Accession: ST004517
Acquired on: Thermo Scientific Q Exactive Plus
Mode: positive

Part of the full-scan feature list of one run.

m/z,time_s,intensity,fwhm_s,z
375.187,76,5.3e5,2,-
104.070,76,5.3e5,4,-
157.061,76,5.1e5,3,-
288.119,76,5.0e5,3,-
491.247,76,5.0e5,2,-
195.123,77,2.2e6,43,-
283.129,77,9.9e5,3,-
114.055,77,8.7e5,4,-
362.155,77,6.8e5,3,-
188.115,78,2.4e6,4,2
375.223,78,7.7e5,4,-
160.108,78,2.1e6,4,-
155.081,78,4.9e5,5,-
260.160,79,3.9e6,4,1
190.071,79,1.4e6,3,-
217.155,80,3.0e6,14,1
98.512,80,2.0e6,5,-
506.186,80,1.4e6,5,1
115.050,80,1.1e6,6,-
318.119,80,7.7e5,5,1
168.015,80,7.1e5,4,-
371.144,80,6.2e5,4,-
95.049,81,4.2e6,3,1
346.091,81,1.2e6,4,-
279.101,81,4.9e5,4,-
363.154,82,3.8e6,4,1
121.065,82,1.8e6,5,1
279.134,82,1.6e6,29,-
524.196,82,1.2e6,5,1
107.049,82,9.6e5,5,-
137.060,82,7.7e5,5,-
118.065,82,6.4e5,4,-
183.078,82,1.1e6,3,-
103.054,82,8.7e5,31,-
582.238,82,5.5e5,6,1
566.207,83,2.9e6,4,1
99.512,83,1.4e6,95,-
159.113,83,7.5e5,4,-
402.160,84,2.0e6,4,1
492.207,84,1.5e6,7,1
